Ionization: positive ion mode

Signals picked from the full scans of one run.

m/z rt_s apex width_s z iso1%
102.129 898 1.1e1 5 - -
113.958 899 1.2e1 6 - -
597.648 899 9.1e0 3 - -
180.009 899 5.6e0 5 - -
591.573 899 9.1e0 5 - -
291.893 899 7.8e0 4 - -
508.493 900 2.0e1 6 - -
182.191 900 1.0e1 8 - -
103.954 900 1.0e1 3 - -
648.654 900 1.5e1 5 - -
674.650 900 8.1e0 4 - -
582.576 901 1.6e1 5 - -
484.482 901 1.1e1 6 - -
102.511 901 7.4e0 4 - -
126.967 901 5.1e0 7 - -
578.560 901 1.5e1 11 - -
158.966 901 1.3e1 6 - -
634.621 901 1.2e1 3 - -
125.965 901 7.1e0 6 - -
314.909 901 5.8e0 5 - -
100.959 902 2.0e1 9 - -
646.624 902 1.0e1 3 - -
109.516 902 1.0e1 4 - -
165.992 902 3.3e1 8 - -
530.465 902 6.1e0 4 - -
156.993 903 2.0e1 11 - -
576.570 903 1.6e1 7 - -
605.572 903 1.1e1 4 - -
443.338 903 9.1e0 5 - -
105.952 903 8.2e0 5 - -
138.979 903 3.3e1 5 - -
636.652 903 1.8e1 5 - -
576.539 903 1.6e1 8 - -
111.279 903 1.1e1 5 - -
137.963 904 1.5e1 8 - -
124.959 904 1.3e1 4 - -
652.664 904 1.0e1 7 - -
507.484 904 1.0e1 3 - -
128.958 904 9.1e0 7 - -
113.965 904 2.1e1 4 - -
338.346 904 2.1e1 7 - -
594.598 904 2.1e1 4 - -
302.905 904 1.5e1 5 - -
605.588 904 7.1e0 4 - -
256.915 905 3.2e1 6 - -
466.438 905 1.0e1 4 - -
591.581 905 1.0e1 5 - -
156.994 905 2.0e1 5 - -
580.585 905 1.9e1 9 - -
165.995 906 3.7e1 3 - -
241.887 906 3.3e1 11 - -
146.987 906 2.6e1 9 - -
286.905 906 2.5e1 8 - -
560.530 906 2.0e1 4 - -
592.572 906 1.7e1 7 - -
185.986 906 1.3e1 10 - -
624.648 906 1.1e1 6 - -
313.910 907 2.5e1 8 - -
146.982 907 1.7e1 9 - -
532.485 907 1.4e1 5 - -
111.281 907 8.1e0 4 - -
142.993 907 3.7e1 26 - -
102.130 907 1.5e1 7 - -
658.625 907 1.3e1 4 - -
649.645 907 8.1e0 6 - -
147.957 908 8.8e0 6 - -
110.021 908 3.1e1 32 - -
137.970 908 1.6e1 4 - -
158.986 908 1.2e1 5 - -
715.206 908 1.1e1 4 - -
614.566 908 8.3e0 3 - -
522.502 909 2.7e1 4 - -
580.582 909 2.2e1 4 - -
100.962 909 2.1e1 15 - -
578.563 909 2.1e1 3 - -
608.606 909 1.9e1 6 - -
638.663 909 1.5e1 8 - -
178.998 909 7.7e0 3 - -
583.609 909 7.1e0 4 - -
524.523 909 2.8e1 5 - -
550.543 909 1.7e1 4 - -
648.653 909 1.3e1 3 - -
928.230 909 1.0e1 2 - -
110.522 909 7.1e0 5 - -
161.977 909 6.7e0 4 - -
606.585 910 1.5e1 6 - -
102.505 910 1.1e1 6 - -
547.496 910 1.4e1 4 - -
646.617 910 1.4e1 5 - -
101.967 910 9.1e0 5 - -
338.345 911 2.7e1 6 - -
553.545 911 1.4e1 4 - -
621.623 911 1.1e1 5 - -
530.482 911 8.1e0 7 - -
113.301 911 4.1e0 3 - -
117.964 911 2.7e1 29 - -
131.532 911 7.1e0 3 - -
413.265 911 7.1e0 3 - -
688.682 912 1.2e1 6 - -
589.546 912 1.0e1 6 - -
575.547 912 1.0e1 6 - -
215.884 912 9.6e0 4 - -
244.886 912 2.3e1 4 - -
632.607 912 1.8e1 6 - -
602.550 912 1.5e1 5 - -
624.640 913 1.5e1 4 - -
101.971 913 1.1e1 5 - -
513.523 913 1.0e1 3 - -
482.475 913 2.2e1 9 - -
551.552 913 1.2e1 4 - -
338.339 914 2.8e1 5 - -
522.506 914 2.4e1 4 - -
550.537 914 2.3e1 3 - -
595.592 914 1.5e1 4 - -
656.609 914 1.3e1 4 - -
111.279 914 1.0e1 14 - -
661.650 914 8.1e0 3 - -
564.554 914 2.5e1 3 - -
103.957 914 2.0e1 13 - -
494.810 914 1.9e1 4 - -
154.968 914 1.1e1 6 - -
596.618 915 1.8e1 3 - -
125.975 915 1.7e1 4 - -
635.616 915 1.7e1 4 - -
574.542 915 1.5e1 4 - -
507.269 915 1.5e1 13 - -
579.569 915 1.4e1 8 - -
927.236 915 1.4e1 7 - -
172.987 915 1.3e1 7 - -
285.924 915 1.2e1 4 - -
113.516 915 1.1e1 4 - -
111.979 915 1.3e1 4 - -
666.700 915 1.2e1 6 - -
688.679 915 1.0e1 5 - -
241.893 916 2.2e1 3 - -
566.572 916 2.1e1 6 - -
158.967 916 1.5e1 3 - -
686.656 916 7.2e0 4 - -
544.492 916 6.9e0 3 - -
100.112 916 5.1e0 6 - -
101.011 916 3.7e1 32 - -
593.590 916 2.0e1 6 - -
537.521 916 1.5e1 3 - -
182.195 916 1.5e1 9 - -
672.634 916 1.0e1 7 - -
496.480 917 2.4e1 6 - -
560.523 917 2.2e1 9 - -
102.125 917 1.3e1 5 - -
112.115 917 1.1e1 8 - -
637.319 917 1.0e1 3 - -
608.622 917 2.7e1 5 - -
594.592 917 2.5e1 9 - -
100.958 917 1.8e1 6 - -
603.569 917 1.2e1 4 - -
187.982 917 8.1e0 3 - -
112.966 917 8.1e0 4 - -
338.347 918 2.7e1 4 - -
576.545 918 2.3e1 3 - -
620.629 918 2.2e1 5 - -
258.914 918 1.7e1 5 - -
313.280 918 1.6e1 9 - -
559.153 918 1.4e1 5 - -
453.790 918 3.4e1 17 - -
548.522 918 2.7e1 8 - -
538.545 918 2.4e1 7 - -
102.509 918 1.6e1 6 - -
527.544 918 6.1e0 5 - -
110.018 919 3.4e1 6 - -
522.496 919 2.7e1 5 - -
630.611 919 1.4e1 5 - -
247.881 919 1.3e1 2 - -
662.664 920 2.1e1 4 - -
113.967 920 2.1e1 12 - -
113.518 920 1.4e1 4 - -
494.813 921 2.2e1 5 - -
146.984 921 2.7e1 7 - -
114.018 921 2.1e1 4 - -
244.885 921 2.1e1 5 - -
610.626 921 2.1e1 7 - -
575.550 921 1.0e1 4 - -
678.692 922 1.5e1 3 - -
125.968 922 5.1e0 5 - -
114.015 922 2.7e1 4 - -
574.530 922 2.2e1 6 - -
618.591 922 2.2e1 3 - -
563.544 922 1.7e1 2 - -
518.486 922 1.0e1 4 - -
704.676 922 9.3e0 4 - -
288.905 922 8.1e0 6 - -
580.582 923 3.1e1 8 - -
608.608 923 2.3e1 9 - -
715.202 923 1.7e1 6 - -
693.648 923 1.7e1 3 - -
714.674 923 9.6e0 5 - -
514.538 923 9.1e0 4 - -
524.520 923 3.2e1 9 - -
594.603 923 2.5e1 3 - -
241.887 923 2.0e1 7 - -
616.582 923 1.9e1 5 - -
539.543 923 1.6e1 5 - -
